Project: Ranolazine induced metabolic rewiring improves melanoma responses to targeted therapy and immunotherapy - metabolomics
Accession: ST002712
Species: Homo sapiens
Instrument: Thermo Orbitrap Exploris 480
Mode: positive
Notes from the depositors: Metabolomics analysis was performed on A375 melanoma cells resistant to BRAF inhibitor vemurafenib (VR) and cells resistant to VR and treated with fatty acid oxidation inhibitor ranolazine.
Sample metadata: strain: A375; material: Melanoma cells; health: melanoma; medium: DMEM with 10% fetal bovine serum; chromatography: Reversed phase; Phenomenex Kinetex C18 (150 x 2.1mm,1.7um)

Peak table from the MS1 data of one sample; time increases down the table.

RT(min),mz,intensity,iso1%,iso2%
3.83,296.966,2.7e5,-,-
3.83,184.990,2.1e5,-,-
3.83,303.904,2.0e5,-,-
3.83,185.997,1.8e5,-,-
3.83,158.986,7.8e5,-,-
3.83,117.960,6.2e5,-,-
3.83,74.531,3.6e5,-,-
3.83,119.028,3.4e5,-,-
3.83,83.038,3.3e5,-,-
3.83,201.991,2.4e5,-,-
3.83,300.921,1.7e5,-,-
3.83,160.984,1.6e5,-,-
3.84,94.546,7.7e5,-,-
3.84,133.530,3.7e5,-,-
3.84,391.780,2.8e5,-,-
3.84,78.999,2.1e5,-,-
3.84,116.962,1.6e5,-,-
3.84,174.999,2.7e5,-,-
3.84,96.553,2.6e5,-,-
3.84,184.485,2.2e5,-,-
3.85,114.558,5.7e5,-,-
3.85,255.939,3.1e5,-,-
3.85,163.491,2.4e5,-,-
3.85,277.860,2.1e5,-,-
3.85,74.033,2.0e5,-,-
3.85,411.769,1.6e5,-,-
3.85,282.910,1.5e5,-,-
3.85,82.019,1.3e5,-,-
3.85,103.051,1.3e5,-,-
3.85,100.011,9.0e5,-,-
3.85,123.040,8.1e5,-,-
3.85,94.546,7.9e5,-,-
3.85,318.887,6.6e5,-,-
3.85,83.536,4.9e5,-,-
3.85,157.989,3.9e5,-,-
3.85,74.060,3.5e5,-,-
3.85,412.778,3.0e5,39,-
3.85,95.546,2.0e5,-,-
3.85,230.890,2.0e5,-,-
3.85,129.979,1.7e5,-,-
3.85,157.994,8.5e4,-,-
3.86,91.028,5.5e5,-,-
3.86,399.770,4.9e5,43,-
3.86,102.533,4.3e5,-,-
3.86,312.943,4.3e5,-,-
3.86,74.032,3.3e5,-,-
3.86,84.960,2.7e5,-,-
3.86,97.534,2.0e5,-,-
3.86,83.039,1.9e5,-,-
3.86,417.847,1.9e5,-,-
3.86,103.032,1.8e5,-,-
3.86,115.016,1.4e5,-,-
3.86,115.557,8.1e4,-,-
3.86,70.013,8.5e5,-,-
3.86,123.049,4.4e5,-,-
3.86,234.957,3.8e5,-,-
3.86,138.495,2.4e5,-,-
3.86,192.976,1.2e5,-,-
3.87,82.022,7.7e5,-,-
3.87,154.486,5.5e5,-,-
3.87,104.030,5.0e5,-,-
3.87,385.754,3.3e5,-,-
3.87,83.517,3.3e5,-,-
3.87,193.930,2.1e5,-,-
3.87,92.522,1.6e5,-,-
3.87,208.039,1.0e5,-,-
3.87,103.508,9.7e4,-,-
3.87,131.055,3.1e5,-,-
3.87,190.979,1.6e5,-,-
3.87,215.980,1.2e5,-,-
3.87,149.953,1.0e5,-,-
3.88,104.542,7.1e5,-,-
3.88,139.018,4.9e5,-,-
3.88,143.997,3.8e5,-,-
3.88,79.018,2.6e5,-,-
3.88,185.023,1.6e5,-,-
3.88,91.024,1.0e5,-,-
3.88,97.991,3.6e5,-,-
3.88,213.983,3.5e5,-,-
3.88,302.914,2.2e5,-,-
3.88,320.883,1.9e5,-,-
3.88,90.028,1.7e5,-,-
3.88,170.961,1.7e5,-,-
3.88,182.962,7.3e4,-,-
3.88,174.953,9.3e5,-,-
3.88,132.004,2.2e5,-,-
3.88,308.858,1.7e5,-,-
3.88,261.888,1.5e5,-,-
3.88,310.855,7.2e4,-,-
3.88,172.028,7.1e4,-,-
3.89,173.030,4.3e5,-,-
3.89,131.930,3.5e5,-,-
3.89,93.504,1.7e5,-,-
3.89,164.067,7.9e4,-,-
3.89,176.952,6.8e4,-,-
3.89,201.976,1.8e5,-,-
3.89,115.527,7.2e4,-,-
3.90,99.531,4.1e5,-,-
3.90,224.989,9.5e4,-,-
3.90,95.502,8.6e4,-,-
3.90,184.003,1.9e5,-,-
3.90,262.120,1.5e5,-,-
3.90,218.984,1.2e5,-,-
3.90,203.971,7.8e4,-,-
3.91,199.975,2.6e5,-,-
3.91,117.028,1.1e5,-,-
3.91,99.034,7.6e4,-,-
3.91,385.346,5.9e4,-,-
3.91,177.958,5.0e4,-,-
3.91,113.029,1.0e5,-,-
3.91,131.035,9.8e4,-,-
3.91,150.988,8.0e4,-,-
3.91,130.967,5.1e4,-,-
3.92,140.951,1.7e5,-,-
3.92,113.518,8.7e4,-,-
3.92,381.131,6.9e4,-,-
3.92,230.140,4.6e4,-,-
3.92,108.962,9.4e4,-,-
3.92,166.004,6.9e4,-,-
3.92,403.247,6.1e4,-,-
3.92,101.012,4.7e4,-,-
3.93,85.076,2.8e5,-,-
3.93,137.037,2.1e5,-,-
3.93,127.972,1.1e5,-,-
3.93,165.994,5.6e4,-,-
3.93,114.022,5.0e4,-,-
3.93,168.999,1.2e5,-,-
3.93,360.152,5.3e4,-,-
3.93,283.227,5.1e4,-,-
3.93,129.066,4.5e4,-,-
3.94,167.999,9.5e5,-,-
3.94,149.988,6.1e5,-,-
3.94,125.530,1.9e5,-,-
3.94,96.011,1.5e5,-,-
3.94,193.989,8.4e4,-,-
3.94,115.964,3.6e5,-,-
3.94,114.017,1.2e5,-,-
3.94,312.253,4.7e4,-,-
3.94,137.964,4.4e4,-,-
3.94,160.984,4.0e4,-,-
3.95,125.964,9.7e4,-,-
3.95,184.485,7.7e4,-,-
3.95,200.201,5.4e4,-,-
3.95,175.131,5.2e4,-,-
3.95,205.632,4.8e4,-,-
3.95,117.102,4.7e4,-,-
3.95,211.169,4.6e4,-,-
3.95,113.966,4.0e4,-,-
3.95,172.991,8.5e4,-,-
3.95,411.021,6.3e4,-,-
3.95,143.107,5.4e4,-,-
3.95,154.994,4.5e4,-,-
3.95,185.116,4.4e4,-,-
3.96,105.016,2.3e5,-,-
3.96,166.991,7.6e4,-,-
3.96,169.046,4.6e4,-,-
3.96,129.018,4.2e4,-,-
3.96,126.972,8.2e5,-,-
3.96,101.060,4.1e4,-,-
3.97,193.504,1.0e5,-,-
3.97,117.523,5.2e4,-,-
3.97,117.024,1.4e5,-,-
3.97,169.002,4.7e4,-,-
3.97,143.070,4.5e4,-,-
3.97,149.988,5.6e5,-,-
3.97,392.288,5.8e4,-,-
3.97,172.097,4.4e4,-,-
3.97,166.004,4.0e4,-,-
3.98,307.511,8.3e4,-,-
3.98,175.018,6.5e4,-,-
3.98,116.976,5.3e4,-,-
3.98,200.033,4.5e4,-,-
3.98,155.975,4.0e4,-,-
3.99,125.003,4.9e4,-,-
3.99,176.013,4.5e5,-,-
3.99,148.019,2.2e5,-,-
3.99,247.943,1.7e5,-,-
3.99,181.996,1.5e5,-,-
3.99,577.967,1.0e5,-,-
3.99,231.971,5.5e4,-,-
3.99,275.938,4.5e4,-,-
4.00,161.050,1.5e5,-,-
4.00,325.921,6.4e4,-,-
4.00,124.978,5.5e4,-,-
4.00,90.977,4.5e4,-,-
4.00,286.997,4.5e4,-,-
4.00,199.029,6.9e5,-,-
4.00,417.549,8.9e4,-,-
4.00,187.133,4.4e4,-,-
4.01,179.990,7.2e4,-,-
4.01,376.176,6.8e4,-,-
4.01,204.045,6.4e4,-,-
4.01,142.962,4.6e4,-,-
4.01,130.008,6.1e5,-,-
4.01,171.034,1.5e5,-,-
4.01,106.992,7.4e4,-,-
4.01,163.018,6.0e4,-,-
4.01,265.216,4.1e4,-,-
4.02,111.023,4.8e4,-,-
4.02,223.169,4.3e4,-,-
4.03,99.512,7.8e5,-,-
4.03,171.101,4.3e4,-,-
4.03,549.972,5.5e4,-,-
4.03,442.192,4.3e4,-,-
4.03,119.090,4.2e4,-,-
4.04,200.766,8.2e4,-,-
4.04,301.976,5.1e4,-,-
4.04,112.520,1.0e5,-,-
4.04,403.250,6.7e4,-,-
4.04,299.277,5.8e4,-,-
4.05,143.040,4.4e5,-,-
4.06,227.410,1.3e5,-,-
4.06,432.026,1.0e5,-,-
4.06,321.987,2.4e5,-,-
4.06,91.024,4.4e4,-,-
4.06,289.966,4.7e4,-,-
4.06,234.132,4.6e4,-,-
4.06,195.102,4.2e4,-,-
4.06,74.033,4.2e4,-,-
4.07,99.512,6.6e5,-,-
4.07,171.101,5.7e4,-,-
4.08,111.530,5.0e4,-,-
4.08,385.347,4.6e4,-,-
4.08,111.023,4.4e4,-,-
4.09,193.504,4.7e4,-,-
4.10,611.185,4.8e4,-,-
4.10,298.246,4.5e4,-,-
4.10,125.055,4.3e4,-,-
4.10,194.116,3.0e5,-,-
4.10,85.076,9.2e4,-,-
4.10,163.112,4.1e4,-,-
4.11,322.489,7.0e4,-,-
4.11,280.961,4.0e4,-,-
4.12,281.267,4.2e4,-,-
4.13,90.507,4.0e5,-,-
4.13,94.547,9.7e4,-,-
4.14,114.517,4.6e4,-,-
4.14,113.030,6.0e4,-,-
4.15,171.101,5.0e4,-,-
4.15,94.003,5.5e4,-,-
4.15,144.982,7.3e5,-,-
4.15,113.517,8.6e4,-,-
4.16,190.993,9.9e4,-,-
4.16,98.514,5.1e4,-,-
4.16,184.003,4.0e4,-,-
4.17,578.913,7.2e4,-,-
4.17,301.474,2.7e5,-,-
4.17,93.004,1.1e5,-,-
4.17,145.986,4.3e4,-,-
4.18,94.547,7.0e4,-,-
4.18,171.102,5.3e4,-,-
4.18,343.450,4.7e4,-,-
4.19,194.115,3.6e5,-,-
4.19,195.102,4.1e4,-,-
4.20,99.512,5.2e5,-,-
4.21,223.169,4.2e4,-,-
4.22,102.009,6.0e4,-,-
4.22,301.976,5.1e4,-,-
4.24,272.230,4.1e4,-,-
4.25,189.980,7.1e4,-,-
4.26,99.512,5.2e5,-,-
4.26,175.131,4.2e4,-,-
4.26,119.528,4.1e4,-,-
4.27,171.102,7.3e4,-,-
4.27,183.988,4.7e4,-,-
4.27,250.612,4.4e4,-,-
4.27,185.117,4.4e4,-,-
4.27,107.020,4.0e4,-,-
4.28,403.219,6.2e4,-,-
4.28,144.085,4.2e4,-,-
4.30,84.056,4.0e4,-,-
4.30,227.410,9.0e4,-,-
4.31,137.096,4.4e4,-,-
4.31,578.926,4.0e4,-,-
4.32,155.994,5.0e4,-,-
4.32,183.988,4.9e4,-,-
4.33,171.101,6.0e4,-,-
4.33,100.014,5.2e4,-,-
4.33,185.117,4.1e4,-,-
4.33,112.520,4.1e4,-,-
4.34,171.101,5.3e4,-,-
4.36,171.102,6.0e4,-,-
4.42,183.988,4.4e4,-,-
4.43,185.117,4.8e4,-,-
4.43,113.030,4.2e4,-,-
4.43,99.512,4.7e5,-,-
4.46,88.023,5.5e4,-,-
4.46,185.117,4.3e4,-,-
4.47,250.612,4.2e4,-,-
4.49,99.512,5.1e5,-,-
4.49,227.410,8.1e4,-,-
4.49,99.034,4.2e4,-,-
4.50,113.017,4.4e4,-,-
4.51,185.117,4.5e4,-,-
4.52,100.014,4.5e4,-,-
4.52,119.014,4.1e4,-,-
4.54,185.117,5.0e4,-,-
4.54,183.988,4.2e4,-,-
4.56,88.023,5.4e4,-,-
4.57,110.522,1.1e5,-,-
4.57,171.101,5.7e4,-,-
4.58,134.081,4.0e4,-,-
4.59,88.023,5.3e4,-,-
4.60,159.964,4.0e4,-,-
4.61,88.023,5.3e4,-,-
4.61,235.169,4.5e4,-,-
4.62,183.988,4.2e4,-,-
4.62,110.522,1.2e5,-,-
4.62,227.410,8.0e4,-,-
4.62,403.219,4.6e4,-,-
4.65,110.522,1.1e5,-,-
4.66,194.115,3.6e5,-,-
4.66,159.964,4.1e4,-,-
4.66,385.347,4.0e4,-,-
4.68,88.023,6.6e4,-,-
4.69,159.102,5.0e4,-,-
4.69,171.102,7.0e4,-,-
4.74,88.023,5.0e4,-,-
4.75,99.014,2.0e5,-,-
4.75,185.117,4.3e4,-,-
4.77,171.102,7.4e4,-,-
4.78,110.522,7.8e4,-,-
4.78,183.988,4.1e4,-,-
4.79,88.023,6.5e4,-,-
4.82,110.522,8.8e4,-,-
4.82,183.988,5.0e4,-,-
4.83,90.009,2.0e5,-,-
4.83,171.101,6.5e4,-,-
4.84,146.053,4.1e4,-,-
4.84,99.014,2.0e5,-,-
4.84,299.277,4.3e4,-,-
4.84,170.985,4.0e4,-,-
4.86,199.097,4.5e4,-,-
4.87,227.410,8.3e4,-,-
4.87,171.101,6.4e4,-,-
4.88,99.014,2.0e5,-,-
4.88,159.102,5.6e4,-,-
4.88,185.117,5.2e4,-,-
4.90,110.522,8.5e4,-,-
4.92,159.964,4.3e4,-,-
4.94,99.014,2.1e5,-,-
4.94,110.522,8.5e4,-,-
4.95,241.607,5.1e4,-,-
